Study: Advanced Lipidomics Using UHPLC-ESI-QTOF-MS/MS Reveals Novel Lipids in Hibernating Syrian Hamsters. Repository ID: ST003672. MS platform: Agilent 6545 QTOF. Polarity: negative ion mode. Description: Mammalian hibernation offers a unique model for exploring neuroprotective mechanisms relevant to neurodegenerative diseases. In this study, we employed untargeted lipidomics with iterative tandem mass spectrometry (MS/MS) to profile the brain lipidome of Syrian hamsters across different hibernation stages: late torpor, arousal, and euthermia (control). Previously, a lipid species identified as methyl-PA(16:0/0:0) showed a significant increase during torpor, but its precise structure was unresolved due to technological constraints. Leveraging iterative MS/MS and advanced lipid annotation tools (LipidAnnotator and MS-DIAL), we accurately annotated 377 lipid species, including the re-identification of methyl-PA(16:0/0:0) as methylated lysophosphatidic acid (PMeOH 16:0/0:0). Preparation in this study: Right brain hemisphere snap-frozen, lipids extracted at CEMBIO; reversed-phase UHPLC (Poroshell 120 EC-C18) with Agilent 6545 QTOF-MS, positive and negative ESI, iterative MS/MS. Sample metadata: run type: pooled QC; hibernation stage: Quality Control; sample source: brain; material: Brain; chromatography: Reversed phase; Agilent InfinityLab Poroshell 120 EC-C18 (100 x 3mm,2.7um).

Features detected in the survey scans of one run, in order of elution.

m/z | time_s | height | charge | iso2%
683.446 | 329 | 1.2e3 | 1 | -
1000.985 | 329 | 1.0e3 | - | -
127.076 | 329 | 8.6e2 | - | -
521.274 | 329 | 2.6e3 | - | -
127.054 | 329 | 2.3e3 | - | -
185.081 | 329 | 1.0e3 | - | -
126.058 | 329 | 8.6e2 | - | -
1010.473 | 330 | 2.3e3 | 2 | -
1021.465 | 330 | 1.5e3 | 2 | -
172.998 | 330 | 1.2e3 | - | -
1032.454 | 330 | 8.8e2 | - | -
981.465 | 330 | 8.6e2 | - | -
999.482 | 330 | 3.0e3 | 2 | -
1051.473 | 330 | 2.3e3 | 2 | -
939.464 | 330 | 1.3e3 | 1 | -
1223.976 | 330 | 8.7e2 | - | -
743.486 | 330 | 8.3e2 | - | -
969.471 | 331 | 2.8e3 | 2 | -
376.285 | 331 | 2.4e3 | 1 | -
780.518 | 332 | 2.1e3 | 1 | -
117.019 | 332 | 1.0e3 | - | -
820.524 | 333 | 4.6e3 | 1 | 33
459.367 | 333 | 1.8e3 | - | -
764.522 | 335 | 1.3e3 | 1 | -
168.835 | 335 | 1.2e3 | - | -
485.384 | 336 | 1.8e3 | 1 | -
407.186 | 337 | 7.9e2 | - | -
178.944 | 337 | 1.0e3 | - | -
375.326 | 337 | 9.3e2 | - | -
793.501 | 338 | 2.6e3 | 1 | 20
169.983 | 338 | 9.1e2 | - | -
172.002 | 339 | 7.9e2 | - | -
734.913 | 339 | 2.6e3 | 2 | -
775.914 | 339 | 1.2e3 | 2 | -
819.517 | 339 | 1.1e3 | - | -
188.962 | 339 | 8.6e2 | - | -
442.389 | 340 | 8.8e2 | - | -
798.528 | 341 | 1.1e3 | 1 | -
236.078 | 342 | 3.5e3 | - | -
228.938 | 342 | 1.8e3 | - | -
172.830 | 343 | 1.3e3 | - | -
116.972 | 344 | 1.4e3 | - | -
782.532 | 344 | 1.7e3 | 1 | 22
1109.037 | 344 | 1.7e3 | 2 | -
1150.039 | 344 | 9.0e2 | 2 | -
1098.047 | 345 | 2.2e3 | 2 | -
468.406 | 345 | 1.5e3 | 1 | -
101.002 | 345 | 7.8e2 | - | -
282.954 | 346 | 9.7e2 | - | -
393.317 | 347 | 9.7e2 | - | -
742.538 | 347 | 8.7e2 | 1 | -
445.367 | 348 | 8.9e2 | - | -
174.827 | 348 | 8.4e2 | - | -
468.281 | 348 | 3.1e3 | - | -
439.378 | 348 | 2.6e3 | - | -
1129.536 | 349 | 1.5e3 | 1 | -
1077.042 | 349 | 3.8e3 | 2 | -
963.521 | 349 | 2.2e3 | 1 | 19
1045.523 | 349 | 1.1e3 | 1 | -
1088.033 | 350 | 3.0e3 | 2 | -
1170.033 | 350 | 8.3e2 | 2 | -
1129.034 | 350 | 1.5e3 | 1 | 31
808.511 | 351 | 8.1e2 | - | -
440.382 | 352 | 9.3e2 | - | -
764.523 | 352 | 1.0e3 | - | -
780.528 | 353 | 2.3e3 | 1 | -
733.549 | 354 | 1.6e3 | 1 | -
352.998 | 354 | 1.1e3 | - | -
146.008 | 354 | 7.9e2 | - | -
473.386 | 354 | 1.7e3 | 1 | -
167.975 | 355 | 1.3e3 | - | -
172.956 | 355 | 7.8e2 | - | -
907.533 | 356 | 2.7e3 | 1 | 23
188.959 | 357 | 8.0e2 | - | -
1103.526 | 359 | 3.1e3 | 1 | 24
1021.523 | 360 | 6.6e3 | 1 | 19
1185.529 | 360 | 1.7e3 | 1 | 21
1043.504 | 360 | 1.1e3 | 1 | -
509.002 | 360 | 9.3e2 | - | -
411.383 | 360 | 8.7e2 | - | -
591.005 | 360 | 8.0e2 | - | -
793.502 | 360 | 6.5e3 | 1 | 15
965.515 | 360 | 1.5e3 | - | -
790.537 | 360 | 8.7e2 | - | -
170.832 | 361 | 1.9e3 | - | -
869.533 | 361 | 9.1e2 | 1 | -
468.281 | 361 | 2.9e3 | - | -
790.503 | 361 | 1.1e3 | 1 | -
569.450 | 361 | 9.0e2 | 1 | -
566.478 | 362 | 2.3e3 | 1 | -
792.534 | 362 | 1.1e3 | - | -
391.357 | 362 | 9.7e2 | - | -
719.486 | 362 | 1.8e3 | 1 | -
780.517 | 363 | 9.7e2 | 1 | -
439.321 | 364 | 1.0e3 | - | -
804.518 | 366 | 2.0e3 | 1 | -
965.536 | 367 | 6.5e3 | 1 | 25
759.564 | 367 | 1.1e3 | 1 | -
394.317 | 367 | 1.0e3 | - | -
1211.544 | 367 | 9.5e2 | 1 | -
